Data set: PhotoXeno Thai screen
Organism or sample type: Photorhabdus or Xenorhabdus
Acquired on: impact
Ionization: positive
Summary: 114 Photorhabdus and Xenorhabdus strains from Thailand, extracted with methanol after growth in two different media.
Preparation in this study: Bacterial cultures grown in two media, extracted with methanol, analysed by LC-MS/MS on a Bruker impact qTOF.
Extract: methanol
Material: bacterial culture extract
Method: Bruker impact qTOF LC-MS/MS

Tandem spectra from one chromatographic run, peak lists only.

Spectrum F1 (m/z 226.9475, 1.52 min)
+++ [over 25%]: [158.964]
++ [5 to 25%]: [95.067,139.058,157.083,121.087,142.129,168.079,124.109,140.040,144.102]

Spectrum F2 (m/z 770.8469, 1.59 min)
+++ [over 25%]: [254.076,276.058,232.095,331.070,349.076,553.150,390.052]
++ [5 to 25%]: [562.153,226.952,333.078]

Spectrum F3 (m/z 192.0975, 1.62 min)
+++ [over 25%]: [132.080,105.068,129.069]
++ [5 to 25%]: [115.054,133.064,117.057,128.061,144.045,133.083,150.092]

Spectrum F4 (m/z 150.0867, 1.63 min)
+++ [over 25%]: [103.053,105.069,133.064]
++ [5 to 25%]: [117.057,105.043,115.053,119.071,131.047,118.066,130.065]

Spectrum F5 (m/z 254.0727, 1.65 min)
+++ [over 25%]: [134.097,193.134,164.093,176.107,117.070,98.058,139.095]
++ [5 to 25%]: [147.092,120.080,107.047]

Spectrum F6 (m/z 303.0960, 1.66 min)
+++ [over 25%]: [136.061,129.069,105.068,137.065]
++ [5 to 25%]: [103.020,114.055,235.054,145.059,114.090,152.069]

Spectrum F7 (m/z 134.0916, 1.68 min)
+++ [over 25%]: [115.053,105.068,117.057,103.054,132.079]
++ [5 to 25%]: [116.059,129.069,105.042,109.053,117.089]

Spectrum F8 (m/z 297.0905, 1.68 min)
+++ [over 25%]: [136.061,252.132,104.052,103.020,160.060,278.147]
++ [5 to 25%]: [114.053,150.058,133.031,162.059]

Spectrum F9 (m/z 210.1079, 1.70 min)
+++ [over 25%]: [133.064,132.080,150.091,105.069,129.069,115.053]
++ [5 to 25%]: [128.061,120.080,117.056,103.053]

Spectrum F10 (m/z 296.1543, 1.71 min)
+++ [over 25%]: [296.158,252.132]
++ [5 to 25%]: [103.020,278.147,136.061,104.051,160.061]
+ [up to 5%]: [114.054,253.135,153.099]

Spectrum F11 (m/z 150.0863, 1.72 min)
+++ [over 25%]: [103.053,105.069,117.056]
++ [5 to 25%]: [104.055,115.052,95.048,123.091,105.042,130.066,129.069]

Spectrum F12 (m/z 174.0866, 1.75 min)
+++ [over 25%]: [128.061,129.069,115.054,101.002]
++ [5 to 25%]: [117.068,145.065,144.080,155.059,111.982,148.109]

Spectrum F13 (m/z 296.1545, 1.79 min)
+++ [over 25%]: [296.158]
++ [5 to 25%]: [252.132,103.020,104.052,278.147,160.061,114.054]
+ [up to 5%]: [162.059,150.057,186.076]

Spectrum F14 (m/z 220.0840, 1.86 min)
+++ [over 25%]: [191.086,117.057,136.076,192.091,118.063,129.069,156.080,130.066,146.060,189.071]

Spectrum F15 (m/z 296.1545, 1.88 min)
+++ [over 25%]: [296.158]
++ [5 to 25%]: [103.020,252.132,104.052,278.148,133.030,114.054,160.060,220.089,186.059]

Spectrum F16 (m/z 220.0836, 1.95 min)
+++ [over 25%]: [191.086,130.064,118.064,156.081,117.056,129.068,133.064,192.092,146.095,143.073]

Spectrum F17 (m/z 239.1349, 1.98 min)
+++ [over 25%]: [126.056,98.023,103.052,105.070,144.079,128.049,110.069,117.070,97.968,130.063]

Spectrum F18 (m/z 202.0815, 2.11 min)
+++ [over 25%]: [117.057,118.064,129.069,156.081,130.064,128.061,143.072]
++ [5 to 25%]: [115.054,142.065,146.058]

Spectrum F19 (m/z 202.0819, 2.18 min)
+++ [over 25%]: [117.056,118.064,156.080,129.069,128.061,130.065,143.072]
++ [5 to 25%]: [146.060,115.053,157.087]

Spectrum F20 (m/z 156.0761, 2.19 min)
+++ [over 25%]: [128.061,143.073,117.056,130.065,154.064,129.069,156.080,115.053]
++ [5 to 25%]: [127.053,142.064]

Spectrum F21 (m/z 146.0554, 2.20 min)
+++ [over 25%]: [118.064,131.072,117.056,144.080]
++ [5 to 25%]: [146.059,130.064,103.053,106.064,131.048,143.073]

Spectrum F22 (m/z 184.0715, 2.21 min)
+++ [over 25%]: [128.061,129.069,115.053,156.080,166.065,184.075,154.065,97.968,134.096]
++ [5 to 25%]: [142.066]

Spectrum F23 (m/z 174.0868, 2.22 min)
+++ [over 25%]: [117.056,132.080,130.065,129.069]
++ [5 to 25%]: [115.053,128.061,132.044,158.084,105.069,118.063]

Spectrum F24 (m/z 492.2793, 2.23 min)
+++ [over 25%]: [202.086]
++ [5 to 25%]: [256.115,239.140,131.117,219.113,203.089,156.080,146.059]
+ [up to 5%]: [184.076,158.095]

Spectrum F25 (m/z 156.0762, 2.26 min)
+++ [over 25%]: [128.061,143.072,117.056,129.069,130.064,154.064,115.053]
++ [5 to 25%]: [127.053,142.064,118.061]

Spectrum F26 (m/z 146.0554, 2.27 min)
+++ [over 25%]: [130.064,118.064,131.072,117.056,106.064,115.053,103.053]
++ [5 to 25%]: [143.072,144.079,128.060]

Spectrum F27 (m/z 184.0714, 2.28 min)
+++ [over 25%]: [129.069,128.061,156.080,115.053,184.075,154.065,166.065,117.056,139.053,117.070]

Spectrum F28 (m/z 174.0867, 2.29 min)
+++ [over 25%]: [117.056,132.080,130.064,128.049,128.059]
++ [5 to 25%]: [132.043,115.053,118.063,129.068,104.049]

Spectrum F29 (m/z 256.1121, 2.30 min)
+++ [over 25%]: [95.059,134.956,134.096]
++ [5 to 25%]: [107.049,195.075,197.126,103.053,112.038,144.080,102.930]

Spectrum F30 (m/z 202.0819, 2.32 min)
+++ [over 25%]: [117.056,118.064,156.080,129.069,130.065,128.061,143.072]
++ [5 to 25%]: [146.059,115.053,157.087]

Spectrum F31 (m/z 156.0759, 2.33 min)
+++ [over 25%]: [143.072,128.061,117.057,129.069,130.064,154.065,115.053]
++ [5 to 25%]: [127.053,142.064,144.076]

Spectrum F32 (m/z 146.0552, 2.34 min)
+++ [over 25%]: [118.064,131.072,144.080,117.057,130.064]
++ [5 to 25%]: [103.053,143.072,106.065,131.048,129.069]

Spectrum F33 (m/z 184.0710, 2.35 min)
+++ [over 25%]: [129.068,128.062,154.065,156.081,115.053,166.065,97.968]
++ [5 to 25%]: [155.060,142.064,117.058]

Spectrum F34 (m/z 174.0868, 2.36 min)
+++ [over 25%]: [117.057,132.080,130.064,128.061,129.069]
++ [5 to 25%]: [115.053,132.042,118.064,131.071,156.080]

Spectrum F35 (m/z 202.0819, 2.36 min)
+++ [over 25%]: [117.056,118.064,156.080,129.069,130.065,128.061,143.072]
++ [5 to 25%]: [146.059,115.053,157.087]

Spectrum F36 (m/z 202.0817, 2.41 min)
+++ [over 25%]: [117.056,118.064,156.080,129.069,130.065,128.061,143.072]
++ [5 to 25%]: [146.059,157.087,115.053]

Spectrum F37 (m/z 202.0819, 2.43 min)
+++ [over 25%]: [117.057,118.064,156.080,129.069,128.061,130.065,143.072]
++ [5 to 25%]: [146.060,115.053,157.087]

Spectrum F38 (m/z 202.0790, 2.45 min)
+++ [over 25%]: [117.056,118.064,156.080,129.069,130.065,128.061,143.072]
++ [5 to 25%]: [146.060,115.053,157.087]

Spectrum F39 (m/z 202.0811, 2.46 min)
+++ [over 25%]: [117.056,118.064,156.080,129.069,130.065,143.072,128.061]
++ [5 to 25%]: [146.059,115.053,157.087]

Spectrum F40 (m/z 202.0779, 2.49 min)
+++ [over 25%]: [117.056,156.080,118.064,129.069,130.065,128.061,143.072,146.059]
++ [5 to 25%]: [115.053,157.087]

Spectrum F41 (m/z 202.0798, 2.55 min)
+++ [over 25%]: [117.056,118.064,156.080,129.069,130.065,128.061,143.072]
++ [5 to 25%]: [146.059,115.053,157.087]

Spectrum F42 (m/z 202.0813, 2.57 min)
+++ [over 25%]: [117.056,118.064,156.080,129.069,130.065,128.061,143.072]
++ [5 to 25%]: [146.060,115.053,157.087]

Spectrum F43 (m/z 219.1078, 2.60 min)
+++ [over 25%]: [156.080,117.056,118.064,129.069,130.065,146.059,143.072,158.096,128.061,132.080]

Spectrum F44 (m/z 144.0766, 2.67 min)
+++ [over 25%]: [130.064,117.056,131.071,115.053,106.064,118.064]
++ [5 to 25%]: [103.053,144.080,128.060,116.057]

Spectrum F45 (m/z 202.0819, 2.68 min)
+++ [over 25%]: [117.056,118.064,156.080,129.069,130.065,128.061,143.072]
++ [5 to 25%]: [146.059,115.053,157.087]

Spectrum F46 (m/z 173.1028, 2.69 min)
+++ [over 25%]: [132.080,117.057,130.064]
++ [5 to 25%]: [129.069,128.061,115.053,128.050,132.044,103.053,131.071]

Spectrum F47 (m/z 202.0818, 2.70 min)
+++ [over 25%]: [117.056,118.064,156.080,129.069,130.065,128.061,143.072]
++ [5 to 25%]: [146.059,115.053,157.087]

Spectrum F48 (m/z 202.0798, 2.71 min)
+++ [over 25%]: [117.056,118.064,156.080,129.069,130.065,128.061,143.072,146.059]
++ [5 to 25%]: [157.087,115.053]

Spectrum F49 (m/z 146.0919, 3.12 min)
+++ [over 25%]: [130.064,103.053,131.071,106.064,117.056,115.053]
++ [5 to 25%]: [118.063,143.072,144.080,128.061]

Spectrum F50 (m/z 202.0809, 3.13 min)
+++ [over 25%]: [117.056,156.080,129.069,118.064,128.061,130.065,143.072]
++ [5 to 25%]: [146.059,115.054,157.087]

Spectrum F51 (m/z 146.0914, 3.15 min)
+++ [over 25%]: [130.064,131.072,117.056,103.053,106.064]
++ [5 to 25%]: [115.053,118.064,144.080,143.071,146.095]

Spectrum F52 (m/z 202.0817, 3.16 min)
+++ [over 25%]: [117.056,156.080,118.064,129.069,128.061,130.065,143.072]
++ [5 to 25%]: [146.060,115.053,157.087]

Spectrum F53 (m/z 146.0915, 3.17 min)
+++ [over 25%]: [130.065,131.071,106.064,103.053,117.056]
++ [5 to 25%]: [115.054,118.063,144.080,143.073,128.061]

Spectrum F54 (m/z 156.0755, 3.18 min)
+++ [over 25%]: [128.061,143.073,129.069,117.056,115.053,154.065,130.065]
++ [5 to 25%]: [127.053,144.077,103.053]

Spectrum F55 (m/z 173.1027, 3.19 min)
+++ [over 25%]: [117.056,130.065,128.062,132.080,129.069,115.053,156.080]
++ [5 to 25%]: [158.085,132.043,157.077]

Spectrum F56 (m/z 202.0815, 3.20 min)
+++ [over 25%]: [117.057,156.080,118.064,129.069,128.061,130.065,143.072]
++ [5 to 25%]: [146.059,115.053,157.087]

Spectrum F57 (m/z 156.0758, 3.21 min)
+++ [over 25%]: [128.061,129.068,143.072,117.057,130.064,154.065]
++ [5 to 25%]: [127.053,115.054,102.045,103.054]

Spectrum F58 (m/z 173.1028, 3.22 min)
+++ [over 25%]: [117.056,130.064,128.062,132.080,129.069,156.079,115.054,158.084]
++ [5 to 25%]: [118.062,131.069]

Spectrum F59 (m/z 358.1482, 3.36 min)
+++ [over 25%]: [358.150,129.102,220.088,205.100,281.118,235.114,110.069]
++ [5 to 25%]: [197.012,203.051,263.108]

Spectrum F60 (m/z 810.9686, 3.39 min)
+++ [over 25%]: [188.092,170.081,608.229]
++ [5 to 25%]: [138.055,421.146,168.066,218.066,204.087,405.150,609.232]

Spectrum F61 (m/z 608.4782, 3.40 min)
+++ [over 25%]: [188.092,138.054,170.081,168.065]
++ [5 to 25%]: [421.144,218.066,608.483,128.070,204.087,126.054]

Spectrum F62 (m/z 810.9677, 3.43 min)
+++ [over 25%]: [188.092,608.229,170.081]
++ [5 to 25%]: [138.054,421.145,168.066,218.066,204.087,609.233,405.150]

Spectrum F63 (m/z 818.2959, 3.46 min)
+++ [over 25%]: [188.092,138.054,170.081,128.070,204.086]
++ [5 to 25%]: [608.230,168.066,630.210,126.054,218.069]

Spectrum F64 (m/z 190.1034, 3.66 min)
+++ [over 25%]: [133.064,115.054,105.070,150.091,132.080]
++ [5 to 25%]: [142.064,136.099,149.105,135.091,120.079]

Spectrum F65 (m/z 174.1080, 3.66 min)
+++ [over 25%]: [128.061,130.065,103.053,131.072,127.053,129.069,116.051,155.061]
++ [5 to 25%]: [115.055,107.046]

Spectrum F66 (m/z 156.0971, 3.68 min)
+++ [over 25%]: [107.048,103.052]
++ [5 to 25%]: [105.043,116.975,117.057,130.064,106.991,127.054,100.942,102.044]

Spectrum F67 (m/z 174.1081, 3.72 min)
+++ [over 25%]: [128.061,131.073,117.070,101.001,95.048,103.052,129.065,135.042,96.080,130.066]

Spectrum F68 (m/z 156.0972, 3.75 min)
+++ [over 25%]: [107.048,103.053]
++ [5 to 25%]: [143.072,108.052,116.974,130.067,115.054,105.045,95.049,117.055]

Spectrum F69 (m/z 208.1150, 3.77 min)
+++ [over 25%]: [131.048,103.053,159.044,132.081,163.061]
++ [5 to 25%]: [98.057,205.100,167.062,107.048,128.059]

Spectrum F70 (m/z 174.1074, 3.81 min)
+++ [over 25%]: [128.106,128.061,132.101,117.068,115.054,130.064,103.053,155.060,131.072]
++ [5 to 25%]: [118.064]

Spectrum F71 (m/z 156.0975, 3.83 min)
+++ [over 25%]: [107.048,105.043,103.053,115.051,143.071,95.048]
++ [5 to 25%]: [113.963,96.003,104.056,106.990]

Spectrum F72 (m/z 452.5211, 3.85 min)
+++ [over 25%]: [279.137,262.110]
++ [5 to 25%]: [128.106,216.105,280.141,130.085,132.101,144.101,103.020,263.113]

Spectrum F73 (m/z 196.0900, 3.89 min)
+++ [over 25%]: [97.989,133.065,120.080,98.060,135.044,105.068,107.011,107.050,134.069,115.053]

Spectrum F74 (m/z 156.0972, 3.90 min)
+++ [over 25%]: [103.053,143.073]
++ [5 to 25%]: [131.049,117.056,105.042,107.049,128.105,124.042,113.962,102.046]

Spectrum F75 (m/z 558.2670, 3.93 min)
+++ [over 25%]: [385.165,212.059,230.070,403.175]
++ [5 to 25%]: [386.167,248.081,297.149,168.070,404.178,272.081]

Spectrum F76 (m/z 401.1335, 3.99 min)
+++ [over 25%]: [241.063,184.042,128.106,311.141,110.095,141.971,102.054,183.033,158.096,131.973]

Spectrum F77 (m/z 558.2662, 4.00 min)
+++ [over 25%]: [385.164,212.059,403.176,230.070]
++ [5 to 25%]: [386.167,248.081,404.179,272.080,168.070,166.054]

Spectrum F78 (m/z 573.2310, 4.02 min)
+++ [over 25%]: [310.134,401.136,313.121,311.139,241.064]
++ [5 to 25%]: [400.129,183.034,243.079,242.071,402.139]

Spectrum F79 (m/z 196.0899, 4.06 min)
+++ [over 25%]: [105.069,133.066,115.053,132.080]
++ [5 to 25%]: [97.989,135.090,129.070,150.092,154.074,121.075]

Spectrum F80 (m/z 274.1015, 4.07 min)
+++ [over 25%]: [209.107,196.094,255.113,118.052,105.069]
++ [5 to 25%]: [144.081,274.105,103.053,100.110,101.001]

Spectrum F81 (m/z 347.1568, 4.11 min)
+++ [over 25%]: [128.106,132.101,174.113]
++ [5 to 25%]: [156.101,156.081,202.087,146.096,160.079,146.060,118.064]

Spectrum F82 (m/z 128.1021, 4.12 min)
+++ [over 25%]: [103.053,95.991,105.070,99.024,105.044,115.056]
++ [5 to 25%]: [102.048]

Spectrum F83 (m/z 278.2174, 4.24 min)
+++ [over 25%]: [220.089,114.091,192.093]
++ [5 to 25%]: [230.198,142.086,221.092,205.101,235.111,203.085,185.165]

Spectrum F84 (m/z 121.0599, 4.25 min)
+++ [over 25%]: [103.053]
++ [5 to 25%]: [118.063,105.045,95.050,104.056,103.031,102.045,106.045]

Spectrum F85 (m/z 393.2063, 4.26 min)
+++ [over 25%]: [393.210,229.101]
++ [5 to 25%]: [149.023,247.113,120.079,177.023,144.080,202.086,159.012,205.017]

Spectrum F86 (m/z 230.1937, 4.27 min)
+++ [over 25%]: [198.055,202.079,170.060,115.054,142.064,129.070,143.073,117.056,156.044,132.043]

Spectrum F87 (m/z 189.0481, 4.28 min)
+++ [over 25%]: [105.068,103.053,132.080,133.065,115.053,132.044,150.092,144.079,120.080,107.024]

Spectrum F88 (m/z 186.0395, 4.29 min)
+++ [over 25%]: [115.053,132.044,103.053,104.060,117.058,183.092,98.019,107.025,118.064,116.049]

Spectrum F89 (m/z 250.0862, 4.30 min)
+++ [over 25%]: [198.055,170.060,216.065,103.053,132.044,144.044,129.070,107.047]
++ [5 to 25%]: [116.049,115.054]

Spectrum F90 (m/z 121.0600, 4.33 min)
+++ [over 25%]: [103.052,95.047]
++ [5 to 25%]: [102.048,105.044,95.063,117.057,95.985]

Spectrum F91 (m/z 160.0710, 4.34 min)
+++ [over 25%]: [117.057,115.053,116.049,132.043,132.080,142.065,140.049]
++ [5 to 25%]: [160.074,130.064,118.062]

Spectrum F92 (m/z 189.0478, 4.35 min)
+++ [over 25%]: [133.064,105.069,103.053,132.080,150.091,115.054,120.080]
++ [5 to 25%]: [117.056,132.044,98.018]

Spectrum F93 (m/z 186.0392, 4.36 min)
+++ [over 25%]: [115.053,103.055,132.044,117.054,132.080,97.968,183.092,107.026,160.074,144.079]

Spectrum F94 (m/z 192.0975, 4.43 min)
+++ [over 25%]: [133.064,105.069,150.091,132.081]
++ [5 to 25%]: [103.053,115.053,120.080,128.062,134.067,107.049]

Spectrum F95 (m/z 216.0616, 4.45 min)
+++ [over 25%]: [191.086,115.053,117.057,130.064,170.059,198.056]
++ [5 to 25%]: [156.080,120.044,128.049,146.059]

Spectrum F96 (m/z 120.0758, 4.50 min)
+++ [over 25%]: [103.053,105.043]
++ [5 to 25%]: [118.065,120.080,104.054]
+ [up to 5%]: [95.048]

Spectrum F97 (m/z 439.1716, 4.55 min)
+++ [over 25%]: [230.079,231.171]
++ [5 to 25%]: [231.083,132.101]
+ [up to 5%]: [232.174]

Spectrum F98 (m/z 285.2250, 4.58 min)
+++ [over 25%]: [120.080,114.090,230.197,166.086,142.086,162.091]
++ [5 to 25%]: [213.170,227.176,199.181,208.097]

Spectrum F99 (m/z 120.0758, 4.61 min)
+++ [over 25%]: [103.053]
++ [5 to 25%]: [120.078,105.044,117.058,104.057]
+ [up to 5%]: [95.053,102.045]

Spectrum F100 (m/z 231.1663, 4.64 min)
+++ [over 25%]: [115.054,202.078,144.078,198.055,212.991,114.091,110.070,170.062,155.060,181.098]
